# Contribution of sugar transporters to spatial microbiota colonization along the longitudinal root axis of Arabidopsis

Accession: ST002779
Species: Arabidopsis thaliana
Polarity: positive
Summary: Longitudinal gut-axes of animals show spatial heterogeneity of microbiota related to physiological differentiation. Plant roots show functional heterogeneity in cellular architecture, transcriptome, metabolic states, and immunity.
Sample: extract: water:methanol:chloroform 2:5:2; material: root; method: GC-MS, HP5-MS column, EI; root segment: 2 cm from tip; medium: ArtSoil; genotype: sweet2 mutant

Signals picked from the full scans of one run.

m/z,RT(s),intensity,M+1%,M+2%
278.0,933,2.4e3,-,-
279.1,933,1.6e3,30,-
333.1,933,1.5e4,33,16
103.0,933,1.0e4,13,-
189.0,933,8.0e3,-,-
277.1,933,6.1e3,-,-
129.0,933,5.8e3,-,-
433.2,933,5.7e3,36,-
359.1,933,5.2e3,35,-
191.0,933,4.9e3,-,-
245.1,933,2.1e3,-,-
220.0,933,1.6e3,-,-
229.1,933,3.8e3,-,-
291.1,933,2.8e3,-,-
345.1,933,2.3e3,38,30
221.1,935,1.3e4,27,16
295.1,935,6.7e3,31,26
281.0,935,6.0e3,27,-
270.2,935,2.8e3,-,-
369.1,935,3.0e3,-,-
355.0,935,2.3e3,35,22
96.1,938,6.7e3,-,-
121.1,938,6.6e3,-,-
107.1,938,6.0e3,-,-
123.1,938,5.6e3,-,-
87.1,938,5.1e3,-,-
182.1,938,4.3e3,-,-
113.0,938,4.0e3,-,-
216.1,938,3.9e3,-,-
228.1,938,3.5e3,-,-
196.1,938,2.6e3,-,-
101.9,938,2.4e3,-,-
181.0,938,2.2e3,-,-
142.0,938,2.2e3,-,-
109.1,938,1.4e4,-,-
299.2,938,1.4e4,26,10
89.0,938,1.3e4,-,-
85.1,938,1.3e4,-,-
99.1,938,1.3e4,-,-
227.1,938,1.2e4,-,-
188.1,938,1.2e4,-,-
215.1,938,1.2e4,-,-
70.1,938,1.1e4,-,-
173.1,938,1.0e4,-,-
112.1,938,1.0e4,-,-
213.1,938,9.7e3,22,-
283.2,938,9.1e3,25,-
241.1,938,9.0e3,29,-
199.1,938,8.6e3,24,-
93.0,938,8.5e3,-,-
135.1,938,8.1e3,15,26
101.0,938,7.0e3,-,-
327.2,938,6.8e3,-,-
195.1,938,6.7e3,-,-
154.1,938,6.6e3,-,-
174.1,938,6.5e3,-,-
115.0,938,6.5e3,-,-
125.1,938,6.0e3,-,-
255.1,938,5.5e3,27,-
126.0,938,5.4e3,-,-
82.1,938,5.4e3,-,-
139.1,938,5.2e3,-,-
86.0,938,5.1e3,-,-
311.2,938,5.1e3,-,-
68.1,938,5.0e3,-,-
91.0,938,4.5e3,-,-
172.1,938,4.4e3,-,-
140.1,938,3.5e3,-,-
153.1,938,3.4e3,-,-
209.1,938,3.4e3,-,-
155.0,938,3.3e3,-,-
168.1,938,3.1e3,-,-
110.1,938,2.9e3,-,-
106.0,938,2.9e3,-,-
90.0,938,2.9e3,-,-
88.0,938,2.8e3,-,-
167.1,938,2.8e3,-,-
141.0,938,2.6e3,-,-
80.0,938,2.4e3,-,-
238.2,938,2.3e3,-,-
297.2,938,2.2e3,30,-
219.1,938,2.2e3,-,-
94.0,938,2.1e3,-,-
175.0,938,1.9e3,-,-
169.0,938,1.9e3,-,-
158.0,938,1.8e3,-,-
177.1,938,1.8e3,-,-
157.0,938,8.3e3,-,-
163.0,938,2.0e3,-,-
282.1,942,3.4e3,-,-
189.0,942,2.0e3,-,-
238.1,942,1.8e3,-,-
319.1,942,4.8e3,35,25
169.0,942,1.6e3,-,-
333.1,942,5.6e3,33,25
205.1,942,4.4e3,-,-
217.1,943,6.8e3,-,-
292.1,943,5.9e3,31,-
305.1,943,5.4e3,32,28
218.0,943,1.9e3,-,-
201.1,944,2.7e3,-,-
220.1,944,1.7e3,-,-
234.0,944,6.9e3,18,7
204.0,944,5.9e3,-,-
206.0,944,3.3e3,-,-
264.0,944,3.1e3,-,-
219.1,945,1.9e3,-,-
335.2,945,1.8e3,31,-
200.0,952,1.6e3,-,-
289.1,952,2.0e3,31,22
221.0,953,3.3e3,22,23
155.0,953,1.9e3,-,-
156.1,953,3.9e3,-,-
354.1,953,2.8e3,-,-
128.0,953,1.8e3,-,-
333.1,956,1.7e3,30,29
187.0,956,1.8e3,-,-
129.0,956,4.2e3,-,-
116.0,956,3.8e3,-,-
188.1,956,3.7e3,-,-
70.0,956,1.7e3,-,-
157.0,956,1.7e3,-,-
242.1,956,1.6e3,-,-
175.0,956,1.6e3,-,-
100.0,956,1.5e4,-,-
101.0,956,5.2e3,-,-
173.0,956,4.4e3,-,-
172.0,956,3.4e3,-,-
244.0,956,3.4e3,-,-
72.0,956,3.3e3,-,-
132.0,956,2.9e3,-,-
258.1,956,2.7e3,-,-
102.0,956,2.0e3,-,-
143.0,956,1.8e3,-,-
71.0,956,1.6e3,-,-
285.1,956,1.6e3,-,-
359.1,957,8.1e3,38,17
243.1,957,7.9e3,-,-
374.2,957,7.4e3,34,17
74.0,957,7.1e3,-,-
117.0,957,4.7e3,-,-
171.0,957,4.4e3,-,-
174.0,957,2.7e3,-,-
115.0,957,2.4e3,-,-
146.0,957,1.8e3,-,-
99.0,957,2.5e3,-,-
84.0,957,2.0e3,-,-
186.0,957,2.0e3,-,-
159.0,960,2.0e3,-,-
258.1,960,4.2e3,-,-
217.0,961,2.7e3,-,-
187.0,962,4.8e3,-,-
311.1,962,1.7e3,25,-
218.1,963,7.1e3,26,14
308.1,963,3.0e3,-,-
204.0,967,1.9e3,-,-
320.0,967,2.1e3,33,23
85.0,968,2.9e3,-,-
327.1,969,1.9e3,-,-
205.0,970,2.0e3,-,-
130.0,974,3.4e3,-,-
72.1,974,2.7e3,-,-
304.1,974,2.2e3,-,-
215.0,974,2.0e3,-,-
103.1,975,1.5e4,11,11
433.2,975,1.4e4,-,-
291.1,975,1.1e4,31,-
393.2,975,8.1e3,-,-
293.1,975,6.5e3,30,-
189.0,975,4.7e3,-,-
134.0,975,4.1e3,-,-
206.1,975,3.7e3,-,-
394.1,975,3.6e3,-,-
243.1,975,3.3e3,-,-
161.0,975,3.0e3,19,-
456.2,975,3.0e3,48,25
190.1,975,3.0e3,-,-
395.1,975,2.1e3,31,-
135.0,975,2.0e3,-,-
175.0,975,1.7e3,-,-
367.1,975,1.4e4,38,-
434.2,975,7.6e3,-,-
507.3,975,7.1e3,44,30
143.0,975,5.1e3,-,-
435.2,975,3.7e3,21,-
230.0,975,3.2e3,-,-
441.1,975,3.0e3,42,29
419.2,975,3.0e3,41,20
177.0,975,3.0e3,-,-
157.0,975,2.6e3,-,-
203.0,975,2.4e3,-,-
231.0,975,2.2e3,-,-
100.9,975,1.7e3,-,-
205.1,975,1.0e4,-,-
344.0,975,2.1e3,-,-
317.1,975,1.6e3,-,-
145.1,975,3.1e3,-,-
369.1,976,4.9e3,39,-
132.0,976,1.8e3,-,-
253.0,976,1.6e3,29,-
